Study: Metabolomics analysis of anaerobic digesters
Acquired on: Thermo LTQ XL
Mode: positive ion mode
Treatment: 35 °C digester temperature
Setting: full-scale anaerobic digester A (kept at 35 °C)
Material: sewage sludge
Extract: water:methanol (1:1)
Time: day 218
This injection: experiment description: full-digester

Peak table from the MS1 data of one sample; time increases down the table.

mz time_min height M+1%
595.197 12.32 2.2e4 -
719.504 12.32 1.5e4 -
64.016 12.34 5.0e4 -
420.280 12.34 1.0e4 -
165.109 12.35 4.6e4 -
451.646 12.35 1.9e4 -
368.051 12.35 1.3e4 -
345.166 12.35 9.8e3 -
166.016 12.35 9.1e3 -
286.106 12.37 2.9e4 -
331.081 12.37 1.6e4 -
382.949 12.37 1.2e4 -
256.973 12.37 1.1e4 -
288.109 12.38 1.6e5 -
268.097 12.38 4.3e4 23
697.522 12.38 2.2e4 -
324.076 12.38 2.1e4 -
246.206 12.38 1.1e4 -
328.064 12.38 9.1e3 -
165.109 12.40 3.9e4 -
122.945 12.40 1.2e4 -
286.098 12.41 1.6e4 -
286.129 12.41 1.2e4 -
325.073 12.43 9.3e4 -
82.026 12.43 2.6e4 -
146.093 12.43 1.2e4 -
279.159 12.44 1.6e4 -
473.338 12.46 1.6e4 -
153.063 12.46 8.5e3 -
151.096 12.47 1.1e4 -
136.940 12.49 3.6e5 -
601.188 12.49 1.5e4 -
593.201 12.50 1.3e5 -
286.120 12.50 4.2e4 -
286.105 12.50 3.2e4 -
120.964 12.50 1.9e4 -
82.944 12.50 1.7e4 -
502.373 12.50 1.1e4 -
242.961 12.50 8.6e3 -
326.067 12.52 6.2e4 -
165.109 12.52 5.7e4 -
610.177 12.52 1.7e4 -
473.840 12.52 1.5e4 -
508.331 12.52 9.7e3 -
362.025 12.53 9.0e3 -
370.295 12.53 8.2e3 -
286.107 12.55 3.3e4 -
308.087 12.55 2.2e4 -
105.995 12.55 1.6e4 -
326.073 12.55 1.6e4 -
602.188 12.55 1.0e4 -
324.061 12.55 9.8e3 -
420.279 12.55 8.9e3 -
268.103 12.56 3.3e4 -
310.100 12.56 1.7e4 -
450.648 12.58 5.6e4 -
593.702 12.58 1.4e4 -
212.086 12.59 3.2e4 -
338.967 12.59 9.3e3 -
382.028 12.61 2.5e4 -
192.141 12.62 8.5e4 -
451.648 12.62 1.5e4 -
217.104 12.62 1.2e4 -
64.008 12.62 9.3e3 -
326.067 12.63 6.4e4 -
459.634 12.63 1.5e4 -
269.100 12.63 1.2e4 -
150.094 12.63 1.2e4 -
331.081 12.63 1.0e4 -
419.276 12.65 3.5e4 -
386.073 12.65 2.9e4 -
118.086 12.65 2.3e4 -
80.993 12.65 1.6e4 -
214.083 12.65 1.4e4 -
414.321 12.65 7.6e3 -
344.166 12.66 2.5e5 -
458.635 12.66 3.7e4 42
239.106 12.66 3.6e4 -
82.026 12.66 2.9e4 -
78.955 12.66 1.4e4 -
204.967 12.66 1.1e4 -
458.347 12.68 1.3e4 -
305.156 12.68 8.5e3 -
218.033 12.71 3.3e4 -
402.046 12.71 1.1e4 -
83.060 12.71 8.6e3 -
345.170 12.72 2.6e4 -
451.149 12.74 2.5e4 -
165.109 12.75 6.8e4 -
288.117 12.75 2.5e4 -
289.113 12.75 1.5e4 -
124.095 12.75 1.2e4 -
258.110 12.75 1.2e4 -
170.128 12.77 2.8e4 -
164.103 12.77 1.2e4 -
508.331 12.77 1.1e4 -
269.099 12.77 9.9e3 -
268.082 12.77 7.8e3 -
136.940 12.78 3.6e5 -
308.088 12.78 1.5e4 -
611.354 12.78 1.3e4 -
375.250 12.78 1.2e4 -
117.113 12.78 1.2e4 -
324.061 12.78 1.0e4 -
420.279 12.78 8.5e3 -
114.893 12.78 7.5e3 -
449.216 12.80 2.3e4 -
346.163 12.80 1.6e4 -
206.046 12.80 1.2e4 -
62.981 12.80 1.2e4 -
193.143 12.80 1.0e4 -
240.015 12.80 9.3e3 -
243.287 12.80 8.7e3 -
123.091 12.81 1.7e5 -
142.938 12.81 9.8e3 -
180.987 12.83 3.1e4 -
165.109 12.84 6.5e4 12
112.896 12.84 2.5e4 -
288.202 12.84 1.2e4 -
327.070 12.84 1.1e4 -
459.634 12.84 9.6e3 -
105.042 12.86 9.4e4 -
268.097 12.86 4.1e4 -
118.086 12.86 2.1e4 -
150.094 12.86 1.4e4 -
80.947 12.87 3.0e4 -
204.141 12.87 2.2e4 -
104.995 12.87 1.5e4 -
610.178 12.87 9.6e3 -
98.975 12.87 8.0e3 -
326.067 12.89 5.3e4 -
286.107 12.89 4.0e4 -
101.070 12.89 3.3e4 -
463.304 12.89 3.3e4 38
164.106 12.89 1.9e4 -
61.047 12.89 1.0e4 -
308.101 12.90 2.3e4 -
324.061 12.90 1.2e4 -
120.967 12.90 1.1e4 -
546.398 12.90 1.1e4 -
204.015 12.90 1.0e4 -
222.151 12.92 1.8e4 -
308.102 12.92 1.4e4 -
242.087 12.93 1.1e4 -
451.646 12.94 1.2e4 -
414.321 12.94 8.7e3 -
136.940 12.96 3.6e5 -
178.125 12.96 4.8e4 -
345.170 12.96 1.9e4 -
595.379 12.97 1.0e4 -
402.047 12.99 1.1e4 -
286.100 13.00 1.6e4 -
420.279 13.00 1.2e4 -
507.328 13.02 4.9e4 -
114.091 13.02 1.8e4 -
594.204 13.02 1.4e4 -
206.045 13.02 8.9e3 -
80.947 13.03 2.3e4 -
81.987 13.05 7.4e4 -
463.302 13.05 3.7e4 -
458.636 13.06 1.6e4 -
176.139 13.08 3.1e4 -
364.091 13.08 3.0e4 -
124.094 13.08 1.8e4 -
82.944 13.08 8.6e3 -
269.100 13.08 8.0e3 -
59.061 13.09 1.8e4 -
286.128 13.11 1.2e4 -
402.046 13.11 1.0e4 -
398.002 13.11 9.6e3 -
136.941 13.11 9.5e3 -
123.091 13.12 2.3e5 -
140.001 13.12 8.9e4 -
286.108 13.12 3.2e4 -
288.117 13.12 1.7e4 -
391.224 13.12 8.2e3 -
308.089 13.14 2.0e4 -
268.102 13.15 2.5e4 -
551.354 13.15 1.6e4 -
242.087 13.15 1.1e4 -
284.084 13.15 9.5e3 -
193.144 13.17 8.1e3 -
306.263 13.17 7.8e3 -
165.109 13.18 1.2e5 7
164.112 13.18 3.7e4 -
346.051 13.18 2.1e4 -
180.987 13.18 2.0e4 -
288.117 13.18 1.8e4 -
375.250 13.18 1.2e4 -
480.279 13.18 1.1e4 -
214.083 13.18 9.8e3 -
123.091 13.20 3.0e5 -
151.096 13.20 1.4e4 -
326.068 13.21 5.0e4 -
179.035 13.21 1.4e4 -
595.380 13.21 8.4e3 -
158.912 13.23 7.8e3 -
121.974 13.24 8.3e3 -
80.947 13.27 1.7e4 -
611.354 13.27 1.5e4 -
274.273 13.27 1.0e4 -
155.153 13.27 1.0e4 -
112.896 13.29 2.2e4 -
217.049 13.29 8.5e3 -
114.892 13.30 1.1e4 -
82.026 13.31 1.9e4 -
311.095 13.33 1.5e4 -
60.057 13.33 7.5e3 -
414.321 13.34 1.3e4 -
286.097 13.34 1.1e4 -
64.008 13.34 8.5e3 -
118.086 13.36 3.9e4 -
268.103 13.37 1.8e4 -
455.347 13.37 1.2e4 -
384.025 13.37 1.1e4 -
192.141 13.39 1.1e5 -
61.047 13.39 9.1e3 -
124.086 13.39 7.6e3 -
158.984 13.40 1.0e4 -
146.099 13.40 8.8e3 -
105.042 13.42 5.6e4 -
146.094 13.42 1.4e4 -
308.090 13.42 1.3e4 -
269.099 13.42 1.0e4 -
310.099 13.42 9.2e3 -
82.026 13.43 1.9e4 -
366.054 13.43 9.7e3 -
286.120 13.45 4.1e4 -
77.071 13.45 2.2e4 -
105.042 13.46 4.5e4 -
286.108 13.46 2.1e4 -
288.117 13.46 1.9e4 -
79.990 13.46 1.7e4 -
112.895 13.48 2.4e4 -
64.017 13.48 1.4e4 -
286.126 13.48 1.1e4 -
74.096 13.49 1.2e5 -
65.019 13.49 2.7e4 -
123.091 13.51 3.3e5 4
114.892 13.51 1.4e4 -
164.140 13.51 1.2e4 -
165.013 13.52 4.7e4 -
325.072 13.52 4.2e4 -
193.144 13.52 1.1e4 -
402.046 13.54 1.1e4 -
326.066 13.55 3.2e4 -
284.084 13.55 1.4e4 -
166.112 13.55 1.3e4 -
166.114 13.55 1.3e4 -
183.061 13.58 1.2e4 -
258.971 13.58 8.5e3 -
206.046 13.58 7.7e3 -
240.999 13.60 1.6e5 -
278.955 13.60 1.2e5 -
338.967 13.60 1.2e5 12
98.975 13.60 2.7e4 -
268.097 13.60 2.5e4 -
420.970 13.60 2.0e4 -
143.994 13.60 1.5e4 -
150.094 13.60 1.3e4 -
243.287 13.60 9.1e3 -
222.004 13.61 1.0e5 -
131.117 13.61 7.3e4 -
114.091 13.61 1.5e4 -
420.280 13.61 1.1e4 -
376.932 13.61 1.0e4 -
164.103 13.63 2.8e4 -
298.994 13.63 1.8e4 -
200.015 13.63 1.5e4 -
164.100 13.63 1.5e4 -
183.047 13.64 2.9e4 -
139.987 13.64 8.2e3 -
120.966 13.65 4.1e5 -
158.012 13.65 2.3e5 -
326.068 13.65 2.2e4 -
177.007 13.65 1.2e4 -
199.940 13.65 9.2e3 -
241.528 13.67 2.2e4 -
81.520 13.67 1.1e4 -
155.154 13.67 9.2e3 -
200.019 13.68 2.3e4 -
200.031 13.68 1.3e4 -
305.087 13.68 9.6e3 -
261.047 13.68 8.1e3 -
200.028 13.70 2.6e4 -
166.106 13.71 1.4e5 -
65.019 13.71 2.4e4 -
104.107 13.71 2.2e4 -
377.007 13.71 2.1e4 -
197.955 13.71 1.4e4 -
146.099 13.71 1.3e4 -
257.967 13.71 1.1e4 -
242.003 13.71 9.8e3 -
384.081 13.73 3.6e4 -
330.077 13.73 1.2e4 -
80.948 13.73 1.0e4 -
449.216 13.73 9.4e3 -
282.013 13.73 8.8e3 -
158.000 13.73 8.1e3 -
122.964 13.74 1.3e4 -
194.694 13.74 1.0e4 -
122.964 13.76 2.0e4 -
260.196 13.76 1.6e4 -
277.477 13.76 1.5e4 -
139.989 13.76 1.0e4 -
105.042 13.77 3.6e4 -
309.098 13.77 2.0e4 -
159.999 13.77 1.3e4 -
524.306 13.77 1.1e4 -
306.263 13.77 8.0e3 -
146.093 13.79 2.3e4 -
158.985 13.79 2.2e4 -
256.948 13.79 1.4e4 -
164.099 13.79 1.3e4 -
280.953 13.79 9.0e3 -
223.009 13.80 1.4e4 -
267.172 13.80 8.5e3 -
96.921 13.83 2.1e4 -
77.071 13.83 1.8e4 -
197.960 13.83 1.3e4 -
139.992 13.85 1.4e4 -
139.988 13.85 8.3e3 -
120.966 13.86 3.0e5 -
449.216 13.86 1.5e4 -
288.117 13.86 1.1e4 -
164.114 13.88 4.3e4 -
114.091 13.88 1.5e4 -
286.107 13.88 1.5e4 -
256.952 13.88 1.3e4 -
243.287 13.88 1.1e4 -
305.156 13.88 8.9e3 -
286.119 13.89 3.1e4 -
164.103 13.89 2.7e4 -
158.985 13.89 1.8e4 -
317.988 13.89 1.4e4 -
391.284 13.89 1.4e4 -
200.030 13.89 1.2e4 -
185.021 13.89 8.8e3 -
158.996 13.92 4.1e5 -
242.002 13.92 1.0e4 -
166.113 13.94 1.6e4 -
398.988 13.94 1.2e4 -
83.060 13.94 1.1e4 -
464.305 13.95 1.2e4 -
191.022 13.95 9.8e3 -
98.000 13.95 8.0e3 -
98.975 13.97 3.3e4 -
192.052 13.98 1.1e4 -
118.086 14.00 2.8e4 -
370.295 14.00 1.2e4 -
199.001 14.00 1.2e4 -
165.115 14.00 1.1e4 -
60.057 14.00 1.1e4 -
164.139 14.00 1.0e4 -
104.107 14.01 1.9e4 -
286.108 14.01 1.4e4 -
150.094 14.01 1.3e4 -
102.033 14.01 9.4e3 -
255.989 14.04 1.3e4 -
256.946 14.04 1.1e4 -
100.112 14.04 8.3e3 -
309.099 14.05 2.5e4 -
200.013 14.05 1.3e4 -
158.996 14.07 4.4e5 -
98.975 14.07 3.5e4 -
139.992 14.07 1.8e4 -
200.013 14.07 1.3e4 -
193.143 14.07 1.1e4 -
98.965 14.07 9.0e3 -
194.698 14.07 8.0e3 -
305.157 14.07 7.6e3 -
256.950 14.08 1.8e4 -
222.151 14.08 1.0e4 -
375.250 14.08 9.1e3 -
164.120 14.10 1.4e4 -
166.113 14.10 1.3e4 -
508.331 14.10 1.1e4 -
420.279 14.10 1.0e4 -
164.104 14.11 3.1e4 -
286.108 14.11 1.3e4 -
344.985 14.11 7.9e3 -
524.306 14.13 1.2e4 -
81.987 14.14 5.5e4 -
146.093 14.14 2.4e4 -
181.981 14.14 8.9e3 -
261.047 14.14 8.5e3 -
186.995 14.16 1.2e4 -
96.921 14.17 2.0e4 -
242.087 14.17 1.8e4 -
150.094 14.17 1.5e4 -
305.087 14.17 1.1e4 -
60.057 14.17 8.7e3 -
139.999 14.17 7.6e3 -
391.284 14.20 1.4e4 -
222.026 14.20 1.2e4 -
435.251 14.22 1.3e4 -
611.354 14.23 1.7e4 -
164.079 14.23 1.6e4 -
242.002 14.25 8.6e3 -
301.984 14.25 7.7e3 -
